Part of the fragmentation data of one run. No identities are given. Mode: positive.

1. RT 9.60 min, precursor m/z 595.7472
99.0854:25 117.0952:64 133.0907:31 142.9423:38 157.1261:32 175.1364:43 233.1782:25 313.2011:36 331.2112:30 347.2085:28 359.2240:27 371.2401:35 388.2481:31 389.2531:81 390.2569:28 405.2445:41 409.2675:20 417.2648:39 429.2824:31 446.2867:37 447.2943:100 448.2998:33 463.2892:40 475.3066:24 475.8112:30 503.3209:22 504.3285:28 505.3360:78 506.3363:29 521.3279:34 533.3499:22 563.3770:69 579.3745:34

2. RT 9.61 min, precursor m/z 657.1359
87.0489:25 89.0650:30 99.0856:41 115.0801:38 117.0953:100 133.0905:60 157.1257:47 175.1371:83 177.1155:45 233.1760:51 361.2216:33 389.2499:58 391.2332:26 405.2468:25 419.2638:27 421.2385:25 447.2930:42 463.2882:31 477.3057:28 505.3373:50 535.3455:29 549.3611:25 563.3799:38 565.3541:25 593.3906:33 621.4211:28 623.3974:28 637.4146:25 651.4286:29 653.4144:30 654.0983:61 654.4320:57 654.7741:27

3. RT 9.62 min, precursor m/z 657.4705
87.0492:21 89.0645:23 99.0850:35 115.0793:31 117.0956:100 133.0900:45 157.1264:23 175.1360:67 177.1155:30 233.1784:32 363.2015:18 389.2540:40 391.2320:21 419.2646:20 421.2419:18 433.2732:19 447.2936:59 463.2894:18 477.3037:18 479.2845:20 491.3203:21 505.3332:43 535.3412:18 537.3264:20 563.3783:38 579.3700:19 595.3724:20 607.4023:20 621.4175:30 623.3987:21 651.4267:20 653.4074:24 654.1028:30 654.4313:38 654.7687:22

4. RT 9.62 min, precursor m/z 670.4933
87.0493:15 89.0640:10 99.0851:18 115.0790:17 117.0951:54 133.0901:24 157.1252:17 175.1369:43 177.1163:14 233.1769:20 313.2024:21 331.2075:11 349.1830:27 371.2406:13 389.2500:34 407.2269:17 409.2670:12 418.2555:16 447.2889:49 448.2940:13 465.2690:14 476.2968:18 505.3287:51 506.3334:13 523.3087:16 534.3387:16 563.3743:38 564.3754:13 581.3502:16 621.4155:40 622.4199:11 639.3961:20 668.1052:79 668.4381:100 668.7740:58

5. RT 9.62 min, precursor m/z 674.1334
89.0649:20 99.0852:27 115.0795:22 117.0959:65 133.0904:32 144.0817:22 157.1265:26 175.1369:53 177.1156:24 186.1278:23 233.1786:23 313.2029:30 331.2079:36 349.1843:36 371.2435:22 389.2502:74 407.2256:22 418.2606:30 447.2919:100 447.7764:21 448.2972:23 476.2983:34 476.8009:26 505.3307:85 506.3355:20 534.3409:32 563.3732:88 564.3763:23 581.3520:23 592.3804:21 621.4163:68 639.3926:37

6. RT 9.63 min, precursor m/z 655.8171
87.0494:22 89.0644:33 99.0853:33 115.0798:32 117.0951:100 133.0907:52 157.1074:20 157.1263:36 175.1365:71 177.1163:25 186.1273:23 233.1775:35 313.2005:26 363.1989:28 389.2533:59 396.2417:22 419.2626:20 425.2644:23 433.2742:21 447.2940:69 454.2827:21 479.2878:23 483.3070:28 491.3223:24 505.3353:54 506.3368:23 512.3279:25 549.3588:19 563.3756:58 595.3649:26 621.4213:38 651.4291:19 653.4238:79 653.7637:61 654.0976:77

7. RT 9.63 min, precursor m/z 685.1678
87.0493:7 99.0849:5 115.0794:5 117.0954:19 133.0909:9 144.0816:5 157.1076:7 157.1265:8 175.1366:14 177.1161:6 233.1765:7 313.2021:6 331.2124:6 371.2384:8 389.2527:14 393.2120:11 411.2498:7 440.2682:8 447.2937:20 451.2526:7 498.3130:7 505.3357:17 509.2973:7 527.3320:8 556.3518:8 563.3771:14 567.3375:7 585.3724:6 621.4199:13 625.3777:9 659.1045:16 659.4390:12 679.4644:12 682.7809:79 683.1160:100 683.4472:76

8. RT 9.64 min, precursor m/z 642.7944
81.0373:22 89.0653:22 99.0848:36 115.0795:32 117.0954:100 133.0900:52 157.1265:42 175.1359:63 186.1276:22 233.1776:27 313.2016:24 377.2157:29 389.2527:51 405.2475:32 419.2622:27 433.2794:31 435.2588:29 447.2943:63 477.3087:26 491.3168:24 493.2996:24 505.3337:51 535.3486:24 551.3427:27 563.3765:42 593.3894:36 609.3804:33 621.4164:40 639.4208:75 639.6695:23 639.7564:40 640.0914:26 640.4156:22

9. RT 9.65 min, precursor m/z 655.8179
89.0643:20 99.0852:28 115.0797:26 117.0954:79 133.0907:34 157.1260:30 175.1365:64 177.1161:19 233.1776:29 305.1594:20 313.2000:23 331.2118:22 363.1998:30 371.2405:17 380.2475:19 389.2527:68 396.2434:22 409.2681:18 421.2424:31 425.2626:28 447.2946:71 448.2965:18 454.2841:27 479.2830:19 483.3081:25 505.3370:68 512.3269:25 537.3273:22 563.3777:59 595.3705:30 607.4016:17 621.4189:49 622.4188:18 653.4245:100 653.7625:90 654.0998:56

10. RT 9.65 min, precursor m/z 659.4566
99.0856:32 117.0957:92 133.0904:35 157.1084:24 157.1249:27 173.1017:24 175.1361:54 177.1153:24 186.1281:28 233.1779:28 305.1601:35 313.2026:43 331.2114:25 363.1993:45 367.2224:26 371.2409:30 380.2501:31 389.2527:73 396.2425:25 421.2414:28 425.2642:37 447.2944:100 454.2849:38 483.3068:35 505.3365:74 506.3377:28 512.3263:33 537.3265:23 541.3447:27 563.3755:59 564.3811:24 570.3680:30 595.3672:35 621.4178:58 622.4225:28 653.4082:51

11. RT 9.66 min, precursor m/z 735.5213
87.0494:33 89.0649:33 99.0846:42 115.0798:37 117.0951:100 133.0901:65 144.0817:21 157.1264:47 166.0950:20 175.1366:81 177.1161:46 233.1779:45 291.2165:20 349.1843:18 393.2112:23 417.2661:21 419.2654:31 435.2564:18 447.2926:23 477.3073:22 505.3300:25 521.3293:25 563.3727:19 593.3908:22 623.3980:19 637.4095:23 651.4289:22 653.4051:22 697.4396:22 709.4733:24 725.4642:19 731.8081:38 732.1505:62 732.4837:49 732.8172:30

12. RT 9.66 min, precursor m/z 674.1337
99.0853:26 117.0953:64 133.0898:40 175.1372:59 186.1271:22 233.1758:26 313.2016:26 331.2065:28 349.1851:43 360.2159:25 389.2493:78 407.2266:31 418.2556:34 447.2909:100 447.7778:23 448.2962:27 465.2648:20 476.2977:33 505.3310:87 505.8184:25 506.3344:23 523.3078:20 534.3394:33 563.3718:78 564.3757:23 581.3499:33 621.4171:59 622.4208:21 639.3947:42

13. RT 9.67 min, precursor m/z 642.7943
81.0366:21 89.0645:23 99.0855:36 115.0804:24 117.0957:100 133.0900:34 157.1258:35 175.1367:63 233.1781:31 313.2021:26 319.1772:22 331.2134:23 375.2343:21 377.2167:35 389.2529:67 432.2712:23 433.2774:24 435.2560:36 447.2951:100 448.2979:20 461.2920:28 490.3131:24 493.2998:28 505.3368:68 519.3355:20 549.3604:22 551.3412:29 563.3758:63 564.3807:20 609.3823:36 621.4197:54 639.4235:37

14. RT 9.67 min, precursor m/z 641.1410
87.0493:23 99.0855:29 115.0803:31 117.0952:71 133.0902:40 151.0906:21 157.1262:38 175.1366:62 233.1780:34 313.2007:31 319.1743:22 331.2122:21 374.2292:26 377.2168:40 380.2501:28 389.2542:73 403.2533:24 432.2744:44 433.2801:29 435.2586:49 447.2952:100 448.2969:27 461.2919:35 490.3135:36 493.2994:33 505.3365:76 519.3333:25 551.3426:31 563.3772:73 609.3824:40 621.4191:65 638.7524:49 638.9150:28 639.0879:59 639.1685:43 639.4217:77

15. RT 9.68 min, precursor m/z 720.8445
87.0498:31 89.0649:28 99.0853:46 115.0800:43 117.0956:100 133.0904:74 151.0904:25 157.1269:56 175.1376:81 177.1157:43 233.1776:48 347.2074:21 377.2161:23 389.2491:24 391.2292:21 405.2468:25 419.2640:21 447.2918:25 463.2900:25 477.3069:27 505.3260:22 563.3720:21 565.3564:24 579.3700:23 623.4003:21 637.4129:22 651.4323:27 667.4249:26 681.4361:24 695.4601:28 697.4341:24 709.4702:27 717.4757:55 717.8042:57 718.1426:28 718.4800:23

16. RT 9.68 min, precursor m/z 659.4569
117.0957:75 133.0897:28 157.1264:26 173.1013:27 175.1361:40 186.1285:24 233.1786:26 305.1600:29 313.2015:32 331.2134:39 363.2007:31 367.2228:26 371.2412:33 380.2496:36 389.2527:82 396.2443:30 409.2670:23 421.2450:28 425.2666:29 425.7666:23 447.2945:100 448.2970:25 454.2860:41 454.7850:22 479.2821:27 483.3044:31 505.3361:76 512.3264:31 537.3224:32 541.3485:24 563.3779:58 595.3673:29 621.4203:65 653.4090:39

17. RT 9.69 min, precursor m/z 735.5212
87.0489:24 89.0643:23 99.0855:43 115.0788:22 117.0953:100 133.0893:49 157.1112:19 157.1269:42 166.0939:21 175.1366:58 177.1158:25 221.1415:15 233.1784:44 389.2543:35 433.2769:16 447.2957:41 477.3080:15 481.2649:20 484.2969:15 491.3143:19 505.3356:29 513.3161:15 549.3593:16 563.3762:34 597.3485:17 607.4027:17 621.4156:29 655.3888:25 665.4451:19 679.4661:33 713.4321:21 723.4882:19 731.8131:89 732.1492:83 732.4846:77 732.8173:32

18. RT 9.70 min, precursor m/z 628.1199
87.0493:30 89.0651:26 99.0851:41 115.0792:34 117.0960:100 133.0901:39 157.1257:38 175.1372:69 233.1774:29 313.2011:31 331.2112:35 381.2388:26 389.2526:99 391.2333:44 410.2600:27 433.2808:34 439.2809:38 447.2949:98 448.2957:28 449.2756:39 468.3020:28 505.3363:65 507.3167:34 526.3448:27 563.3773:75 565.3607:41 607.4014:24 621.4205:62 623.3988:49 624.7471:30 625.0860:36 625.4208:28

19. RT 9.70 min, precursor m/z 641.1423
87.0496:16 99.0850:17 115.0797:19 117.0956:52 133.0889:20 157.1264:20 175.1371:38 177.1169:15 233.1778:25 313.2001:22 319.1755:14 331.2111:17 351.2277:15 371.2435:20 374.2321:15 377.2181:27 389.2533:50 403.2515:20 432.2711:22 435.2587:22 447.2947:66 448.2989:18 461.2936:25 490.3132:20 493.3000:19 505.3369:50 506.3378:13 551.3414:19 563.3762:41 564.3813:15 609.3835:25 621.4210:38 638.7533:91 639.0890:100 639.1666:15 639.4226:70

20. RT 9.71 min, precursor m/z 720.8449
87.0495:32 89.0644:21 99.0856:33 115.0800:22 117.0956:100 133.0900:51 144.0816:19 157.1268:30 166.0933:25 175.1365:65 177.1167:26 233.1787:38 389.2495:30 419.2636:21 433.2706:24 437.2395:17 447.2937:41 477.3019:18 491.3105:24 505.3328:37 535.3484:21 549.3524:26 563.3713:36 607.4005:31 621.4167:32 637.4107:19 651.4316:19 665.4417:20 669.4044:21 679.4607:24 683.4239:17 709.4709:21 717.1368:59 717.4736:72 717.8070:41 718.1415:23

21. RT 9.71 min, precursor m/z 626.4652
99.0849:27 115.0806:34 117.0958:92 133.0901:23 157.1269:28 175.1367:60 177.1161:27 186.1284:24 233.1771:39 313.2021:36 331.2126:34 371.2439:25 389.2527:79 391.2338:36 410.2621:34 438.2885:24 439.2782:39 447.2956:100 449.2731:42 468.3013:34 497.3205:33 505.3352:77 507.3159:40 526.3456:29 563.3785:83 564.3826:22 565.3597:39 621.4176:70 622.4217:27 623.4000:56 624.0798:49 624.4109:66 624.7490:44

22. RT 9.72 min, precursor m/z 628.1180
87.0484:24 89.0645:22 99.0855:29 115.0793:28 117.0956:81 133.0904:27 157.1258:27 175.1364:56 233.1785:32 313.2019:31 331.2128:29 333.1897:28 371.2450:24 381.2382:21 389.2520:76 391.2319:42 409.2678:22 410.2603:31 438.2894:21 439.2787:34 447.2928:100 448.2975:29 449.2744:40 468.3004:33 497.3196:25 505.3363:74 507.3151:31 526.3416:25 563.3790:72 564.3817:22 565.3570:41 621.4196:65 622.4258:22 623.3999:54 624.4057:25 624.7493:22

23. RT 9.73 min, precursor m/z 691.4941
87.0499:28 89.0651:35 99.0858:44 115.0801:43 117.0954:100 133.0905:60 157.1258:50 175.1370:75 177.1176:34 233.1770:38 361.2209:23 389.2516:25 391.2331:25 419.2650:32 432.2707:24 447.2914:27 449.2752:27 461.2910:24 463.2892:35 477.3029:39 521.3312:28 565.3534:25 593.3878:35 621.4163:24 623.4023:31 637.4161:37 651.4274:25 667.4238:25 681.4401:26 688.1226:68 688.4579:100 688.7914:46

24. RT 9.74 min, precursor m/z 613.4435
87.0498:21 99.0850:26 115.0799:33 117.0961:69 133.0907:34 157.1086:22 157.1259:39 175.1375:67 233.1779:37 313.2037:25 331.2102:26 347.2052:26 371.2423:28 388.2443:32 389.2528:91 405.2471:35 417.2667:27 433.2779:23 446.2867:31 447.2954:100 448.2989:23 463.2879:39 475.3034:27 477.3034:23 504.3288:22 505.3359:66 506.3375:21 521.3301:34 549.3622:21 563.3764:64 579.3730:42 607.4022:21 610.4053:21

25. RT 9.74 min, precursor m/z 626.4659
99.0860:20 115.0795:15 117.0954:58 133.0909:21 157.1080:15 157.1260:18 175.1366:39 233.1779:22 313.2002:19 331.2119:24 333.1918:17 371.2437:23 380.2487:14 381.2404:18 389.2538:58 391.2308:26 409.2684:20 410.2585:25 439.2782:22 447.2937:79 448.2964:19 449.2718:27 468.3028:23 497.3240:23 505.3358:56 506.3409:16 507.3149:21 526.3426:17 563.3764:40 565.3567:33 621.4189:43 622.4225:14 623.3968:36 624.0778:88 624.4127:100 624.7478:55

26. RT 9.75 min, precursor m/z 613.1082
87.0492:22 99.0858:21 115.0799:20 117.0957:85 133.0905:27 157.1264:33 175.1376:41 186.1286:22 233.1789:28 313.2022:28 331.2112:30 347.2051:32 371.2421:21 380.2496:23 388.2447:20 389.2522:81 390.2581:19 405.2486:35 417.2690:26 445.2821:19 446.2874:38 446.7926:20 447.2947:100 448.2984:22 463.2880:38 475.3089:34 504.3268:23 505.3352:77 506.3401:20 521.3297:35 563.3784:57 564.3835:23 579.3743:35

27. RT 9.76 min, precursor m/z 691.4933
87.0487:24 89.0655:22 99.0852:34 115.0802:23 117.0955:100 133.0910:46 157.1262:37 175.1367:64 177.1170:23 233.1781:31 389.2530:31 419.2631:26 433.2794:18 435.2566:20 447.2937:35 449.2744:19 477.3036:22 491.3189:19 505.3358:39 563.3787:30 593.3919:20 607.4065:18 609.3806:18 621.4152:28 637.4172:18 639.3992:18 651.4276:22 665.4451:19 679.4602:25 687.7863:19 688.1240:43 688.4579:40 688.7914:24

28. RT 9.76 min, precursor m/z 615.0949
99.0856:25 117.0951:75 133.0902:25 157.1271:24 175.1368:48 233.1784:22 313.2015:36 331.2099:27 347.2063:28 351.2288:20 371.2450:23 380.2481:29 388.2452:30 389.2538:89 405.2477:37 409.2676:30 417.2684:39 438.2927:22 446.2878:34 447.2949:100 448.2996:22 463.2900:47 475.3084:33 503.3228:23 504.3287:36 505.3359:85 506.3427:24 521.3318:30 562.3702:20 563.3787:66 579.3691:40

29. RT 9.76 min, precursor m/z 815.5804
87.0495:13 99.0855:25 115.0800:19 117.0954:72 157.1077:38 157.1254:33 175.1372:58 186.1279:56 215.1492:24 233.1781:38 244.1690:16 273.1895:15 291.2189:10 313.2008:21 331.2125:29 371.2423:15 389.2536:84 390.2572:16 445.2776:9 447.2946:100 448.2981:27 503.3198:12 505.3357:99 506.3399:26 561.3604:16 563.3780:93 564.3828:31 619.4045:12 621.4186:92 622.4230:29 679.4607:82 680.4659:29 737.5041:67 738.5059:22 795.5453:44 796.5513:18

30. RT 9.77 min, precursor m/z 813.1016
99.0853:34 108.0904:15 115.0795:25 117.0956:97 157.1086:46 157.1252:40 175.1371:84 186.1284:56 215.1483:23 233.1783:53 244.1696:13 273.1873:15 291.2197:18 313.2017:22 331.2107:28 371.2427:16 389.2531:70 390.2564:14 447.2947:97 448.2974:20 503.3209:12 505.3367:96 506.3394:25 561.3615:12 563.3770:100 564.3820:24 619.4030:11 621.4188:89 622.4249:30 679.4612:74 680.4642:28 737.5013:61 738.5073:26 795.5435:44 796.5464:18 809.8686:15

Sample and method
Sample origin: Mus musculus
Mass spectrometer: impact
Run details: method: LC-MS C18 positive ESI, maXis Impact; health: Chagas disease (infected); time: day 90 post-infection; infection phase: post; latitude and longitude as deposited: 32.84 N, 117.26 W; material: feces; treatment: Trypanosoma cruzi infection (CL+Luc); extract: 50% methanol
